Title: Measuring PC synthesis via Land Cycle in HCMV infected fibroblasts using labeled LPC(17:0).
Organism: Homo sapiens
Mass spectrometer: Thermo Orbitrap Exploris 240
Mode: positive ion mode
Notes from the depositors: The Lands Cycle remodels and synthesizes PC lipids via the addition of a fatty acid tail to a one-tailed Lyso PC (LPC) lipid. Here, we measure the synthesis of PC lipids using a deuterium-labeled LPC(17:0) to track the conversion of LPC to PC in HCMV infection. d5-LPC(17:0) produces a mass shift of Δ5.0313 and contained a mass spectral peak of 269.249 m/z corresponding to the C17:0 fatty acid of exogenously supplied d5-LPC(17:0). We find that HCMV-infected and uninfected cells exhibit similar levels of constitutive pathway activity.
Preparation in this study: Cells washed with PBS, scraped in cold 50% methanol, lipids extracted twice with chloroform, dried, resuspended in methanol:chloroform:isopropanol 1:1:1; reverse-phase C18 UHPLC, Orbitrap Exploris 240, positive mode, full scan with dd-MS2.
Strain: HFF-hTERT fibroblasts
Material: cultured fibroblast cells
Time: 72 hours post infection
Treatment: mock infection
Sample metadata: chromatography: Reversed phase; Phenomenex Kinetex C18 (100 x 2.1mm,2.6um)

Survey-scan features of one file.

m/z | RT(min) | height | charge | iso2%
479.3925 | 21.65 | 1.8e5 | - | -
532.3634 | 21.65 | 8.1e4 | 1 | -
741.6801 | 21.65 | 4.7e4 | - | -
751.5620 | 21.65 | 4.4e4 | - | -
978.8483 | 21.65 | 4.3e4 | - | -
498.3999 | 21.66 | 1.1e5 | - | -
470.3686 | 21.66 | 5.1e4 | - | -
613.5149 | 21.66 | 4.6e4 | - | -
529.4139 | 21.66 | 4.5e4 | - | -
535.1525 | 21.67 | 6.8e4 | - | -
410.1656 | 21.67 | 4.8e4 | - | -
513.8426 | 21.71 | 8.1e4 | - | -
704.5156 | 21.78 | 6.5e4 | - | -
310.0086 | 21.81 | 8.1e4 | - | -
613.5148 | 21.81 | 4.9e4 | - | -
646.4735 | 21.81 | 4.7e4 | - | -
463.2801 | 21.81 | 4.7e4 | - | -
718.5314 | 21.83 | 5.6e4 | - | -
446.2902 | 21.84 | 7.1e4 | 1 | -
476.3068 | 21.84 | 4.8e4 | - | -
352.8977 | 21.84 | 4.0e4 | - | -
295.9566 | 21.85 | 1.3e5 | - | -
520.3334 | 21.86 | 9.5e4 | 1 | -
415.1521 | 21.86 | 6.1e4 | - | -
564.3590 | 21.87 | 1.1e5 | 1 | -
397.1414 | 21.87 | 6.6e4 | - | -
505.1987 | 21.87 | 4.0e4 | 1 | -
278.2454 | 21.88 | 1.2e5 | - | -
608.3854 | 21.88 | 6.6e4 | - | -
445.2334 | 21.89 | 1.8e5 | 1 | -
216.9227 | 21.89 | 3.9e4 | - | -
579.4024 | 21.90 | 7.2e4 | 1 | -
607.4339 | 21.90 | 5.4e4 | - | -
652.4119 | 21.90 | 4.0e4 | - | -
425.1362 | 21.90 | 3.9e4 | - | -
447.9040 | 21.91 | 6.3e4 | - | -
635.4652 | 21.91 | 5.1e4 | 1 | -
497.3818 | 21.92 | 7.6e4 | - | -
488.8728 | 21.92 | 7.3e4 | - | -
515.8917 | 21.92 | 4.0e4 | - | -
556.8603 | 21.93 | 6.8e4 | - | -
608.8771 | 21.94 | 9.2e4 | 1 | -
760.8226 | 21.94 | 8.3e4 | - | -
429.2403 | 21.94 | 5.6e4 | 1 | -
719.8546 | 21.94 | 4.5e4 | - | -
770.8514 | 21.95 | 1.9e5 | 1 | -
838.8387 | 21.95 | 1.6e5 | 1 | -
692.8354 | 21.95 | 1.1e5 | - | -
420.8851 | 21.95 | 8.6e4 | - | -
624.8479 | 21.95 | 7.3e4 | - | -
828.8100 | 21.95 | 6.4e4 | - | -
551.3714 | 21.95 | 4.0e4 | - | -
430.9139 | 21.96 | 4.3e5 | 1 | -
702.8639 | 21.96 | 2.5e5 | 1 | -
566.8889 | 21.96 | 2.3e5 | 1 | -
906.8252 | 21.96 | 7.3e4 | - | -
439.1885 | 21.96 | 4.5e4 | - | -
498.9014 | 21.98 | 2.4e5 | - | -
634.8765 | 21.98 | 2.0e5 | - | -
696.8468 | 21.98 | 5.8e4 | - | -
744.8521 | 21.98 | 5.2e4 | - | -
676.8646 | 21.98 | 5.2e4 | - | -
492.8845 | 21.98 | 5.0e4 | - | -
560.8719 | 21.98 | 4.8e4 | - | -
787.8421 | 21.98 | 4.7e4 | - | -
651.8667 | 21.98 | 4.5e4 | - | -
974.8140 | 21.98 | 4.1e4 | - | -
226.9515 | 21.99 | 4.0e5 | - | -
362.9264 | 21.99 | 1.4e5 | - | -
540.8896 | 21.99 | 7.9e4 | - | -
472.9020 | 21.99 | 6.8e4 | - | -
628.8594 | 21.99 | 4.4e4 | - | -
832.8217 | 22.00 | 3.9e4 | - | -
424.8971 | 22.01 | 6.7e4 | - | -
764.8346 | 22.01 | 4.4e4 | - | -
855.8289 | 22.01 | 3.9e4 | - | -
379.1308 | 22.02 | 6.7e4 | - | -
513.8428 | 22.32 | 6.5e4 | - | -
765.6169 | 22.52 | 1.9e5 | 1 | 13
746.5701 | 22.52 | 9.3e4 | 1 | -
751.6013 | 22.52 | 6.7e4 | 1 | -
772.5854 | 22.52 | 6.4e4 | 1 | -
744.5541 | 22.52 | 5.1e4 | 1 | -
774.6009 | 22.52 | 4.8e4 | 1 | -
718.5372 | 22.52 | 3.9e4 | 1 | -
760.5857 | 22.53 | 1.6e5 | 1 | 13
779.6324 | 22.53 | 9.5e4 | 1 | 14
758.5705 | 22.53 | 8.4e4 | 1 | -
732.5544 | 22.53 | 6.8e4 | 1 | -
786.6013 | 22.53 | 6.8e4 | 1 | -
918.8315 | 22.84 | 4.4e4 | - | -
918.3299 | 22.88 | 4.9e4 | - | -
513.8426 | 23.10 | 4.4e4 | - | -
282.9050 | 23.37 | 9.0e4 | - | -
418.8800 | 23.47 | 5.2e4 | 1 | -
350.8925 | 23.52 | 8.9e4 | - | -
214.9176 | 23.63 | 7.6e4 | - | -
513.8428 | 24.02 | 2.3e5 | - | -
372.1009 | 26.06 | 4.3e4 | - | -
274.2741 | 26.49 | 1.1e5 | 1 | -
